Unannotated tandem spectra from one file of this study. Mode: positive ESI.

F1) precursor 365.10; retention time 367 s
{"mass_to_charge": [335.05, 350.07, 365.10, 221.13, 90.11, 126.70, 104.03, 80.66, 200.57, 229.65, 77.25, 67.92, 84.12],
 "height": [100, 26, 23, 18, 17, 17, 17, 17, 16, 16, 16, 15, 15]}

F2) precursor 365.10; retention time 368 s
{"mass_to_charge": [335.05, 216.35, 365.10, 258.21, 216.81, 55.37, 157.08, 83.18],
 "height": [100, 82, 33, 22, 18, 16, 14, 13]}

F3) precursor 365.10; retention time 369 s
{"mass_to_charge": [335.05, 221.12, 282.15, 207.52, 141.25, 202.73, 226.60, 87.54, 103.74, 50.91],
 "height": [100, 36, 28, 27, 27, 26, 25, 24, 23, 22]}

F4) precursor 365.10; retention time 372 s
{"mass_to_charge": [221.12, 163.62, 138.30, 327.14, 328.93, 138.97, 93.19, 83.20, 92.16],
 "height": [100, 75, 75, 73, 67, 64, 58, 56, 53]}

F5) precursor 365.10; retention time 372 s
{"mass_to_charge": [221.13, 221.11, 155.58, 335.06, 352.68, 170.05, 349.16, 103.75, 93.13, 78.98, 216.35],
 "height": [100, 100, 97, 94, 90, 87, 85, 83, 82, 76, 76]}

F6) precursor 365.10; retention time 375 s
{"mass_to_charge": [216.36, 335.05, 365.10, 269.48, 160.56, 225.75, 63.23, 199.81, 74.95, 50.69],
 "height": [100, 90, 28, 23, 23, 22, 22, 21, 21, 20]}

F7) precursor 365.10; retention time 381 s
{"mass_to_charge": [335.05, 317.36, 72.90, 277.41, 221.13, 73.38, 66.01, 60.48, 65.55, 60.57],
 "height": [100, 50, 47, 45, 42, 41, 40, 39, 39, 37]}

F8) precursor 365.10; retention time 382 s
{"mass_to_charge": [335.05, 221.11, 81.59, 131.88, 99.25, 127.21, 54.15, 102.80, 96.89, 324.64],
 "height": [100, 26, 23, 21, 21, 20, 19, 19, 19, 18]}

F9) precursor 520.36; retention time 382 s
{"mass_to_charge": [60.08, 174.15, 272.47, 299.70, 235.68, 126.48, 182.56, 74.52, 84.75, 94.16, 58.30, 154.48],
 "height": [100, 87, 82, 78, 76, 76, 72, 72, 70, 69, 68, 66]}

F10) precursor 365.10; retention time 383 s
{"mass_to_charge": [335.05, 221.12, 161.77, 186.02, 165.41, 54.60, 81.39, 69.45],
 "height": [100, 94, 54, 51, 50, 49, 48, 47]}

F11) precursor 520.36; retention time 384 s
{"mass_to_charge": [221.12, 390.16, 201.87, 90.09, 56.35, 138.50, 134.17, 344.48, 257.42, 282.84, 87.04, 161.61, 52.28],
 "height": [100, 71, 65, 65, 65, 64, 63, 62, 62, 61, 59, 58, 54]}

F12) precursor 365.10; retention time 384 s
{"mass_to_charge": [216.36, 335.05, 70.00, 304.25, 87.56, 60.84, 55.42, 59.78],
 "height": [100, 40, 22, 19, 19, 18, 17, 17]}

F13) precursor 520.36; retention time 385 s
{"mass_to_charge": [433.29, 271.10, 94.15, 252.25, 208.79, 126.87, 85.14, 159.31, 77.56, 60.26],
 "height": [100, 3, 3, 3, 3, 3, 3, 3, 3, 2]}

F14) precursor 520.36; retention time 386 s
{"mass_to_charge": [433.29, 119.00, 221.14, 210.66, 207.21, 56.57, 69.46, 143.53, 159.59, 97.85],
 "height": [100, 11, 10, 10, 10, 9, 9, 9, 9, 8]}

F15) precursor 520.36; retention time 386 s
{"mass_to_charge": [433.29, 417.30, 215.13, 215.16, 461.28, 247.41, 433.35, 68.06, 50.27, 82.26, 108.32],
 "height": [100, 9, 9, 3, 2, 1, 1, 1, 1, 1, 1]}

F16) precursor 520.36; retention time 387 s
{"mass_to_charge": [433.29, 289.25, 107.13, 127.23, 228.58, 196.67, 96.62, 67.52, 51.13, 281.95, 52.00, 60.45],
 "height": [100, 24, 22, 22, 20, 19, 18, 18, 18, 18, 16, 16]}

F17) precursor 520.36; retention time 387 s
{"mass_to_charge": [221.14, 379.50, 108.31],
 "height": [100, 87, 71]}

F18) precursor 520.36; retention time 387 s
{"mass_to_charge": [433.29, 215.15, 215.12, 197.93, 224.60, 417.30, 57.21, 341.44, 182.00, 216.07, 394.29, 126.29, 330.16, 277.28, 77.03, 127.45, 254.01, 96.12, 272.57, 50.12],
 "height": [100, 26, 11, 5, 5, 5, 4, 4, 4, 4, 4, 4, 4, 4, 4, 4, 4, 4, 3, 3]}
